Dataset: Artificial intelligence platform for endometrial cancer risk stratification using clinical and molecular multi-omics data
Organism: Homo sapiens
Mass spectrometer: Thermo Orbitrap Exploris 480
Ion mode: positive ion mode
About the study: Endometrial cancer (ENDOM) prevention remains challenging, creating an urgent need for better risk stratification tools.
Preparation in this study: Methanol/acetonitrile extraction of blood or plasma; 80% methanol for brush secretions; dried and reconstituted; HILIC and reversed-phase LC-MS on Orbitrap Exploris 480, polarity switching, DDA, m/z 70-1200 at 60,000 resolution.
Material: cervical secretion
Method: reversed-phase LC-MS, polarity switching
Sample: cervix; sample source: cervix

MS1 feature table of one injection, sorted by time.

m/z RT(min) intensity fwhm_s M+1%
637.402 5.23 1.1e6 9 -
618.392 5.23 8.9e5 6 -
643.550 5.23 8.1e5 3 -
718.618 5.23 8.1e5 5 -
718.450 5.23 7.8e5 7 -
232.986 5.23 7.5e5 4 -
814.506 5.23 6.4e5 5 -
591.375 5.23 5.8e5 6 -
737.796 5.23 5.3e5 4 -
630.064 5.23 5.2e5 6 -
686.444 5.24 1.7e6 3 -
649.838 5.24 1.5e6 2 -
689.105 5.24 1.3e6 9 -
755.140 5.24 1.2e6 3 -
100.112 5.24 1.0e6 39 -
637.117 5.24 1.0e6 4 -
703.609 5.24 1.0e6 3 -
593.376 5.24 8.9e5 9 -
612.102 5.24 8.5e5 5 -
587.374 5.24 8.2e5 5 -
777.153 5.24 8.1e5 4 -
656.128 5.24 7.5e5 4 -
732.794 5.24 7.3e5 4 155
732.958 5.24 7.2e5 3 105
710.944 5.24 7.1e5 3 -
463.640 5.24 6.9e5 3 -
762.644 5.24 6.8e5 3 -
634.898 5.24 6.6e5 9 -
762.812 5.24 4.9e5 5 -
687.576 5.25 1.6e6 3 -
708.959 5.25 1.2e6 3 -
492.991 5.25 1.1e6 3 73
769.648 5.25 9.3e5 4 -
674.996 5.25 8.3e5 3 -
649.696 5.25 7.7e5 5 -
740.798 5.25 7.2e5 4 -
668.707 5.25 7.1e5 7 -
249.254 5.25 7.0e5 26 -
748.136 5.25 6.6e5 3 -
592.750 5.25 5.9e5 3 -
678.427 5.25 5.0e5 5 106
752.480 5.27 1.8e6 3 -
507.666 5.27 1.7e6 3 47
694.432 5.27 1.0e6 7 -
762.477 5.27 8.9e5 7 -
719.023 5.27 8.7e5 4 -
637.261 5.27 7.5e5 3 -
754.970 5.27 7.2e5 5 -
631.525 5.27 6.8e5 3 -
719.164 5.27 6.4e5 4 -
624.393 5.27 5.7e5 5 -
192.102 5.28 3.5e6 4 -
537.351 5.28 1.9e6 3 -
522.341 5.28 1.6e6 3 92
730.467 5.28 1.3e6 4 93
725.454 5.28 9.9e5 8 -
797.009 5.28 9.6e5 5 -
603.379 5.28 6.2e5 7 -
636.902 5.28 5.7e5 3 -
566.368 5.29 3.1e6 3 94
551.692 5.29 2.7e6 3 92
769.481 5.29 1.3e6 4 -
681.428 5.29 1.3e6 7 -
818.517 5.29 1.1e6 5 58
691.934 5.29 1.1e6 4 -
656.911 5.29 1.0e6 3 -
702.437 5.29 9.8e5 5 -
798.995 5.29 9.5e5 3 -
631.399 5.29 9.1e5 5 -
731.601 5.29 9.1e5 3 -
668.851 5.29 8.0e5 4 -
756.762 5.29 7.9e5 3 -
731.890 5.29 7.8e5 3 -
88.076 5.29 7.8e5 41 -
750.471 5.29 7.8e5 5 -
843.521 5.29 7.5e5 3 -
684.429 5.29 7.3e5 11 -
117.110 5.29 7.0e5 36 -
756.903 5.29 6.9e5 5 -
718.879 5.29 6.2e5 3 -
595.718 5.30 4.1e6 3 78
581.043 5.30 3.0e6 4 100
841.036 5.30 8.9e5 4 -
794.495 5.30 7.8e5 3 -
235.238 5.30 5.8e5 20 -
610.394 5.31 4.6e6 3 85
625.069 5.31 3.4e6 5 114
76.039 5.31 8.1e5 56 -
614.385 5.31 8.0e5 5 -
686.559 5.31 7.7e5 3 -
746.967 5.31 7.5e5 4 -
712.877 5.31 7.4e5 4 -
658.915 5.31 5.8e5 3 -
639.744 5.32 4.6e6 3 82
654.420 5.32 4.2e6 3 84
495.574 5.32 1.3e6 3 -
737.892 5.32 5.8e5 4 -
683.770 5.33 4.7e6 3 -
698.445 5.33 4.7e6 3 99
669.094 5.33 4.1e6 5 85
528.594 5.33 4.0e6 3 -
684.439 5.33 3.0e6 3 -
539.851 5.33 2.6e6 3 -
517.337 5.33 2.3e6 3 77
506.581 5.33 2.1e6 3 -
685.426 5.33 1.7e6 4 -
506.330 5.33 1.6e6 3 73
341.243 5.33 1.2e6 3 -
679.425 5.33 1.2e6 11 -
641.400 5.33 1.1e6 3 -
368.241 5.33 1.1e6 5 -
632.395 5.33 8.8e5 6 -
703.192 5.33 5.7e5 4 -
93.037 5.33 5.4e5 21 -
561.363 5.34 5.2e6 3 56
561.613 5.34 5.0e6 3 -
713.120 5.34 4.0e6 5 87
727.796 5.34 3.7e6 4 92
539.600 5.34 3.2e6 4 -
550.356 5.34 2.7e6 5 -
528.343 5.34 2.5e6 4 65
573.121 5.34 1.8e6 3 -
774.488 5.34 1.5e6 9 -
693.433 5.34 1.3e6 7 -
729.452 5.34 1.3e6 4 -
779.486 5.34 9.9e5 10 -
742.471 5.35 3.1e6 3 129
801.172 5.35 2.9e6 3 130
757.148 5.35 2.9e6 3 108
786.496 5.35 2.8e6 7 131
771.822 5.35 2.8e6 3 106
832.519 5.35 1.3e6 12 -
840.528 5.35 1.3e6 7 -
607.383 5.35 9.8e5 7 -
594.382 5.37 5.5e6 5 86
583.375 5.37 4.1e6 5 80
830.524 5.37 2.4e6 4 95
523.339 5.37 2.3e6 3 -
845.531 5.37 2.2e6 5 96
514.534 5.37 1.7e6 3 -
318.279 5.37 1.6e6 7 -
706.443 5.37 1.3e6 11 -
167.008 5.37 1.3e6 9 -
773.478 5.37 1.2e6 4 -
788.491 5.37 1.1e6 11 -
76.076 5.37 1.1e6 57 -
802.501 5.37 9.0e5 5 -
710.443 5.37 7.7e5 5 -
638.408 5.38 5.2e6 6 29
660.923 5.38 4.7e6 5 -
671.428 5.38 4.2e6 3 -
540.950 5.38 3.9e6 3 -
549.755 5.38 3.8e6 3 -
558.761 5.38 3.3e6 3 -
549.554 5.38 3.3e6 3 -
549.956 5.38 3.0e6 3 -
639.160 5.38 2.3e6 3 -
651.408 5.38 2.1e6 11 -
816.513 5.38 1.9e6 4 -
689.432 5.38 1.5e6 2 -
874.885 5.38 1.5e6 4 -
904.234 5.38 1.4e6 4 -
889.560 5.38 1.4e6 3 -
523.540 5.38 1.3e6 3 -
741.463 5.38 1.2e6 7 -
220.028 5.38 1.1e6 6 -
683.925 5.38 1.1e6 4 -
693.691 5.39 5.5e6 4 -
593.781 5.39 5.4e6 3 -
726.711 5.39 5.2e6 3 56
682.434 5.39 5.2e6 5 95
715.705 5.39 5.1e6 3 -
584.775 5.39 5.1e6 2 -
693.439 5.39 4.9e6 6 77
602.787 5.39 4.8e6 3 -
748.724 5.39 4.7e6 3 -
576.171 5.39 4.5e6 4 -
593.982 5.39 4.3e6 3 -
567.365 5.39 4.1e6 4 -
593.581 5.39 4.1e6 3 -
584.976 5.39 4.1e6 3 -
715.453 5.39 4.1e6 3 87
558.560 5.39 3.9e6 3 -
737.718 5.39 3.9e6 3 60
704.447 5.39 3.9e6 3 103
602.386 5.39 3.5e6 6 -
576.371 5.39 3.5e6 5 -
726.459 5.39 3.4e6 5 98
567.566 5.39 3.3e6 3 -
594.182 5.39 3.2e6 3 -
602.988 5.39 3.0e6 4 -
567.165 5.39 3.0e6 4 -
748.472 5.39 2.8e6 9 111
585.377 5.39 2.6e6 5 110
567.767 5.39 2.5e6 3 -
770.484 5.39 2.4e6 9 98
728.461 5.39 2.3e6 5 -
694.193 5.39 2.1e6 4 -
558.360 5.39 1.9e6 4 -
801.840 5.39 1.9e6 3 -
621.389 5.39 1.7e6 7 -
158.049 5.39 1.3e6 91 -
635.397 5.39 1.0e6 12 -
817.505 5.39 9.2e5 7 -
655.618 5.40 5.4e6 3 -
646.814 5.40 5.0e6 3 -
664.222 5.40 4.6e6 3 -
628.801 5.40 4.3e6 3 -
611.592 5.40 4.1e6 3 -
673.029 5.40 4.0e6 4 -
619.996 5.40 3.9e6 3 -
655.417 5.40 3.9e6 5 -
737.466 5.40 3.4e6 4 133
647.014 5.40 3.4e6 3 -
611.192 5.40 3.3e6 3 -
646.411 5.40 3.2e6 7 43
611.794 5.40 3.1e6 3 -
803.758 5.40 2.9e6 2 -
637.607 5.40 2.9e6 2 -
759.731 5.40 2.8e6 3 70
781.743 5.40 2.6e6 3 -
759.477 5.40 2.6e6 8 127
620.598 5.40 2.5e6 3 -
629.403 5.40 2.4e6 3 120
781.491 5.40 2.2e6 5 89
572.809 5.40 2.1e6 3 -
792.750 5.40 2.0e6 3 67
826.019 5.40 1.9e6 3 -
803.501 5.40 1.9e6 10 -
625.398 5.40 1.8e6 5 -
771.240 5.40 1.6e6 3 -
568.361 5.40 1.5e6 5 -
918.910 5.40 1.4e6 3 -
661.419 5.40 1.2e6 11 -
695.432 5.40 1.0e6 7 -
699.443 5.41 4.6e6 3 -
600.718 5.41 4.3e6 3 -
637.807 5.41 4.3e6 3 -
664.422 5.41 3.9e6 6 45
690.840 5.41 3.7e6 3 -
681.834 5.41 3.6e6 3 -
638.208 5.41 3.6e6 3 -
690.638 5.41 3.6e6 3 -
752.472 5.41 3.2e6 6 -
655.217 5.41 3.2e6 3 -
708.249 5.41 3.0e6 3 -
743.470 5.41 3.0e6 5 -
717.255 5.41 3.0e6 3 -
673.429 5.41 2.9e6 4 57
664.626 5.41 2.8e6 4 -
593.213 5.41 2.8e6 3 74
600.551 5.41 2.8e6 4 58
717.054 5.41 2.7e6 3 -
608.056 5.41 2.7e6 5 111
655.819 5.41 2.6e6 3 -
673.229 5.41 2.6e6 5 -
690.437 5.41 2.6e6 11 -
717.454 5.41 2.5e6 5 45
664.022 5.41 2.4e6 3 -
682.234 5.41 2.2e6 5 -
667.420 5.41 2.1e6 12 -
700.047 5.41 2.0e6 3 -
699.243 5.41 2.0e6 3 -
612.387 5.41 1.9e6 9 -
722.454 5.41 1.8e6 4 -
792.498 5.41 1.6e6 5 110
784.490 5.41 1.6e6 13 -
678.427 5.41 1.6e6 11 109
556.525 5.41 1.5e6 4 -
637.072 5.41 1.3e6 4 -
776.484 5.41 1.3e6 4 -
609.385 5.41 1.2e6 9 -
837.524 5.41 1.1e6 4 -
829.516 5.41 9.1e5 9 -
644.745 5.42 3.1e6 5 -
725.859 5.42 3.0e6 5 -
615.393 5.42 2.9e6 3 -
651.915 5.42 2.7e6 3 78
339.171 5.42 2.6e6 4 -
734.664 5.42 2.6e6 3 -
652.412 5.42 2.6e6 13 62
681.601 5.42 2.4e6 4 -
590.376 5.42 2.3e6 5 -
659.418 5.42 2.3e6 10 -
726.060 5.42 2.2e6 4 -
674.264 5.42 1.8e6 4 -
708.651 5.42 1.6e6 5 -
585.709 5.42 1.6e6 4 122
814.511 5.42 1.6e6 7 -
778.486 5.42 1.4e6 10 -
754.473 5.42 1.3e6 11 -
666.756 5.43 3.1e6 3 -
637.406 5.43 2.9e6 5 -
688.769 5.43 2.9e6 2 -
634.401 5.43 2.8e6 6 -
643.267 5.43 2.5e6 5 -
674.094 5.43 2.2e6 4 75
787.494 5.43 2.1e6 7 -
716.855 5.43 1.9e6 4 -
630.237 5.43 1.8e6 3 -
622.396 5.43 1.7e6 7 -
643.406 5.43 1.7e6 13 -
651.747 5.43 1.6e6 5 -
725.627 5.43 1.5e6 3 -
720.449 5.43 1.3e6 9 -
831.520 5.43 1.3e6 4 -
847.783 5.43 1.3e6 5 -
618.253 5.43 1.2e6 4 -
725.456 5.44 2.4e6 10 -
662.418 5.44 2.4e6 3 49
687.434 5.44 2.3e6 3 69
681.002 5.44 2.1e6 5 -
648.407 5.44 2.0e6 7 -
668.421 5.44 2.0e6 7 -
624.397 5.44 1.7e6 5 -
703.444 5.44 1.7e6 7 -
747.469 5.44 1.6e6 3 -
631.400 5.44 1.5e6 5 -
599.381 5.44 1.4e6 5 -
718.120 5.44 1.3e6 5 110
656.913 5.44 1.2e6 6 -
805.501 5.44 1.1e6 5 -
578.873 5.44 1.1e6 3 -
775.984 5.45 1.5e6 6 -
310.201 5.45 1.3e6 3 -
766.978 5.45 1.2e6 7 -
899.555 5.45 1.1e6 6 -
744.467 5.46 2.0e6 7 -
756.474 5.46 1.7e6 6 -
668.280 5.46 1.3e6 5 -
796.497 5.48 2.5e6 8 -
769.482 5.48 1.9e6 5 -
645.407 5.48 1.7e6 12 -
676.422 5.48 1.4e6 13 -
263.126 5.48 1.1e6 3 -
90.091 5.48 9.9e5 5 -
641.402 5.49 1.9e6 7 -
730.460 5.49 1.6e6 5 -
688.937 5.49 1.5e6 7 -
822.512 5.49 1.3e6 9 -
702.440 5.50 1.7e6 4 -
672.424 5.50 1.7e6 13 -
675.424 5.51 2.1e6 12 -
728.456 5.51 1.7e6 6 -
320.294 5.52 2.9e6 4 -
706.444 5.52 2.0e6 5 -
800.500 5.52 2.0e6 3 57
872.636 5.52 1.2e6 5 -
763.476 5.53 1.7e6 4 -
680.428 5.53 1.5e6 13 -
820.512 5.53 1.2e6 4 -
733.458 5.54 2.6e6 5 -
740.465 5.54 2.6e6 9 -
739.460 5.54 1.6e6 14 -
718.452 5.54 1.5e6 5 -
384.295 5.56 4.1e6 7 -
872.543 5.56 1.8e6 7 -
785.489 5.56 1.4e6 8 -
732.458 5.57 2.0e6 6 -
75.055 5.57 1.9e6 62 -
858.534 5.57 1.2e6 5 -
735.461 5.59 1.7e6 8 -
692.433 5.59 1.5e6 15 -
740.802 5.60 2.1e6 4 -
695.435 5.60 1.9e6 10 -
764.479 5.60 1.9e6 5 -
831.518 5.60 1.9e6 4 -
810.503 5.61 1.7e6 6 -
697.438 5.62 2.9e6 9 -
741.464 5.63 3.2e6 13 -
722.451 5.65 2.5e6 5 -
844.127 5.74 3.0e6 25 -
375.168 5.76 4.0e6 4 -
173.985 5.76 1.6e6 25 -
861.888 5.77 3.3e6 13 -
762.476 5.81 1.9e6 7 -
202.216 5.82 4.1e6 3 -
135.080 5.86 4.2e6 3 -
347.230 5.89 2.7e6 4 -
425.310 5.91 2.3e6 7 -
442.337 5.92 5.1e6 7 -
447.292 5.92 4.0e6 7 -
862.137 5.92 1.6e6 11 -
297.086 5.94 4.3e6 3 -
821.763 5.95 1.7e6 5 -
320.294 5.95 1.7e6 3 -
70.013 5.98 8.3e5 5 -
212.165 6.02 2.7e6 4 -
204.102 6.03 5.3e6 3 -
617.321 6.03 1.4e6 6 -
294.243 6.05 3.7e6 7 -
368.241 6.05 1.5e6 9 -
160.045 6.06 9.6e5 17 -
216.196 6.08 4.1e6 3 -
279.204 6.08 1.3e6 3 -
421.273 6.08 1.2e6 3 -
184.082 6.08 1.0e6 38 -
83.086 6.08 8.0e5 15 -
198.185 6.09 2.3e6 3 -
181.159 6.09 1.3e6 3 -
